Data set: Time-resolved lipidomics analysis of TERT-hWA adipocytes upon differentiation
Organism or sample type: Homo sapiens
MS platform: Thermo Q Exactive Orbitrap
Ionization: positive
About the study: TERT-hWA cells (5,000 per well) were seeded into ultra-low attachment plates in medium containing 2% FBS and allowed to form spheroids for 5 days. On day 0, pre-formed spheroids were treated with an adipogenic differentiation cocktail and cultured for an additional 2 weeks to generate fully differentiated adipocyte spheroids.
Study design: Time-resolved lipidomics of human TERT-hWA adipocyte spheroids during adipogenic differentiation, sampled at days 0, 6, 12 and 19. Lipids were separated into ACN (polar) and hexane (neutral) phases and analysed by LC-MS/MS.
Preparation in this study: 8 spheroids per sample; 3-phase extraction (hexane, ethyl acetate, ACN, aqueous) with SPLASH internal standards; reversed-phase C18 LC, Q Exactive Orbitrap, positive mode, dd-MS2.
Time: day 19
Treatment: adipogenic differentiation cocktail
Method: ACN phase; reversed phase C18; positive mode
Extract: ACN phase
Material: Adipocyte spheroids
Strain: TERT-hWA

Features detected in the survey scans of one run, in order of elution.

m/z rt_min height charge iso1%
377.2692 28.89 7.2e4 - -
470.8127 28.89 6.5e4 - -
334.8374 28.89 6.0e4 - -
329.2110 28.89 4.6e4 - -
309.2276 28.94 1.2e5 - -
281.2110 28.98 5.4e4 - -
265.2167 29.03 1.9e5 - -
427.8473 29.03 7.6e4 - -
351.3305 29.07 9.5e4 - -
309.2839 29.07 6.4e4 - -
300.2170 29.07 5.4e4 - -
273.1392 29.07 4.6e4 - -
307.3044 29.12 5.5e4 - -
709.8257 29.12 5.1e4 - -
260.1942 29.16 9.8e4 - -
400.2976 29.16 7.3e4 - -
476.4193 29.16 6.1e4 - -
305.2456 29.16 5.8e4 - -
323.1825 29.16 5.0e4 - -
274.1887 29.20 7.7e4 - -
339.1785 29.20 6.0e4 - -
524.8349 29.20 6.0e4 - -
562.3667 29.25 1.6e5 - -
378.2129 29.25 1.5e5 - -
326.2545 29.25 6.6e4 - -
555.1773 29.25 6.2e4 - -
334.2954 29.25 6.0e4 - -
280.1757 29.25 5.4e4 - -
456.8477 29.29 8.2e4 - -
429.3197 29.29 5.9e4 - -
402.8250 29.34 7.9e4 - -
495.8346 29.34 6.7e4 - -
456.2305 29.34 6.4e4 - -
359.2058 29.34 5.2e4 - -
272.2226 29.38 7.1e4 - -
386.9193 29.38 6.0e4 - -
322.8690 29.38 4.7e4 - -
386.1519 29.42 1.3e5 - -
832.2421 29.42 6.6e4 - -
402.3584 29.42 6.0e4 - -
300.2539 29.42 5.3e4 - -
387.1363 29.47 5.6e4 - -
332.8403 29.47 5.4e4 - -
344.0352 29.47 5.3e4 - -
330.1914 29.47 5.2e4 - -
738.8263 29.47 5.2e4 - -
256.1623 29.47 4.7e4 - -
450.3586 29.51 1.4e5 - -
295.1900 29.51 6.7e4 - -
688.5224 29.51 5.3e4 - -
290.2775 29.51 5.1e4 - -
563.3710 29.56 7.1e4 - -
497.3982 29.60 8.8e4 - -
341.0941 29.60 8.3e4 - -
303.9853 29.60 6.7e4 - -
360.2374 29.60 4.8e4 - -
297.2058 29.65 5.5e4 - -
363.3110 29.65 5.3e4 - -
338.2692 29.69 1.4e5 - -
554.1769 29.69 1.2e5 - -
276.8788 29.69 8.2e4 - -
468.8729 29.69 5.7e4 - -
750.5598 29.78 6.9e4 - -
536.8037 29.78 6.8e4 - -
283.1525 29.82 1.5e5 - -
253.1421 29.82 1.3e5 - -
283.2262 29.82 8.4e4 - -
278.2695 29.82 7.4e4 - -
267.2321 29.82 6.8e4 - -
352.2340 29.82 6.2e4 - -
252.0508 29.82 6.0e4 - -
374.2177 29.82 5.3e4 - -
290.9527 29.82 5.2e4 - -
299.1852 29.82 4.8e4 - -
335.2216 29.87 1.5e5 - -
253.2165 29.87 8.4e4 - -
380.2285 29.87 6.6e4 - -
524.8347 29.87 6.4e4 - -
568.3256 29.87 5.7e4 - -
466.8758 29.91 1.6e5 - -
278.1318 29.91 8.2e4 - -
468.8158 29.91 7.0e4 - -
281.2111 29.91 4.7e4 - -
398.8881 29.95 1.7e5 - -
563.8224 29.95 5.9e4 - -
300.1810 29.95 5.9e4 - -
288.1809 30.00 1.2e5 - -
284.3315 30.00 5.8e4 - -
269.0747 30.04 6.0e4 - -
588.5532 30.04 5.3e4 - -
344.0351 30.04 4.8e4 - -
343.1734 30.09 1.1e5 - -
331.2237 30.09 9.7e4 - -
349.2373 30.09 7.2e4 - -
310.2004 30.09 5.9e4 - -
301.9008 30.13 1.1e5 - -
646.4601 30.13 5.5e4 - -
410.9403 30.13 5.5e4 - -
560.5221 30.13 5.3e4 - -
329.2108 30.13 5.2e4 - -
371.8853 30.13 5.2e4 - -
327.1419 30.18 1.8e5 - -
257.2115 30.18 6.1e4 - -
752.7918 30.18 5.0e4 - -
300.2023 30.22 1.6e5 - -
429.3195 30.22 5.1e4 - -
307.1520 30.22 5.0e4 - -
258.2069 30.22 4.7e4 - -
325.1995 30.26 9.4e4 - -
420.2602 30.26 7.1e4 - -
470.8126 30.26 6.6e4 - -
279.1944 30.31 6.2e4 - -
290.9527 30.31 6.1e4 - -
538.8006 30.31 6.1e4 - -
332.0060 30.35 1.1e5 - -
480.1587 30.35 7.6e4 - -
305.1723 30.35 6.1e4 - -
307.3044 30.35 5.0e4 - -
314.2694 30.40 1.7e5 - -
397.1842 30.40 1.0e5 - -
283.1756 30.40 6.5e4 - -
774.2737 30.40 6.5e4 - -
272.2589 30.40 6.3e4 - -
477.9061 30.40 6.1e4 - -
302.1600 30.40 5.6e4 - -
777.8131 30.40 5.6e4 - -
292.1759 30.40 5.0e4 - -
346.0321 30.40 4.9e4 - -
391.3114 30.40 4.5e4 - -
601.4719 30.44 5.2e4 - -
372.0665 30.44 5.1e4 - -
385.1842 30.48 1.3e5 - -
283.1157 30.48 1.2e5 - -
265.1422 30.48 9.5e4 - -
409.3728 30.48 9.1e4 - -
291.1569 30.48 5.3e4 - -
278.1603 30.48 5.1e4 - -
399.2500 30.53 7.1e4 - -
281.1736 30.57 1.7e5 - -
476.4194 30.57 5.6e4 - -
341.2671 30.57 5.6e4 - -
391.1078 30.62 1.3e5 - -
628.1946 30.62 5.9e4 - -
333.3003 30.66 1.2e5 - -
279.1803 30.66 6.7e4 - -
362.2273 30.66 6.1e4 - -
376.2335 30.70 9.8e4 - -
305.2456 30.70 7.3e4 - -
301.1637 30.70 6.7e4 - -
374.3271 30.70 6.6e4 - -
304.2126 30.70 5.6e4 - -
357.2041 30.70 5.3e4 - -
274.1652 30.75 1.5e5 - -
400.2337 30.75 9.7e4 - -
388.2548 30.75 8.7e4 - -
290.1962 30.75 5.6e4 - -
477.3333 30.75 5.3e4 - -
293.1731 30.79 1.3e5 - -
672.5265 30.79 6.7e4 - -
336.2385 30.79 5.5e4 - -
563.3709 30.84 7.3e4 - -
762.8209 30.84 5.6e4 - -
311.2948 30.84 5.6e4 - -
287.1478 30.84 5.5e4 - -
286.1654 30.84 5.0e4 - -
339.1420 30.88 1.5e5 - -
534.8636 30.88 1.4e5 - -
439.8726 30.88 6.2e4 - -
688.5214 30.88 5.5e4 - -
410.9403 30.93 4.7e4 - -
478.9276 30.97 7.4e4 - -
273.1392 30.97 5.9e4 - -
274.1715 30.97 5.8e4 - -
665.4615 30.97 5.3e4 - -
258.2069 30.97 5.2e4 - -
644.4956 31.01 1.1e5 - -
832.2417 31.01 6.8e4 - -
367.2103 31.01 6.3e4 - -
261.1313 31.01 6.2e4 - -
408.3325 31.01 4.9e4 - -
384.2083 31.06 1.6e5 - -
323.1471 31.06 1.2e5 - -
286.9077 31.06 1.1e5 - -
257.0999 31.06 9.0e4 - -
322.2958 31.06 5.6e4 - -
369.8883 31.10 1.6e5 - -
279.1941 31.10 5.5e4 - -
316.2123 31.15 6.2e4 - -
380.2285 31.15 4.9e4 - -
299.1471 31.19 1.7e5 - -
659.5141 31.19 5.7e4 - -
265.1802 31.23 1.2e5 - -
455.3141 31.23 7.4e4 - -
352.2340 31.23 6.0e4 - -
307.3044 31.23 5.0e4 - -
261.1103 31.28 1.5e5 - -
553.1987 31.28 8.0e4 - -
493.8947 31.28 6.7e4 - -
601.4724 31.28 6.3e4 - -
353.2305 31.28 5.5e4 - -
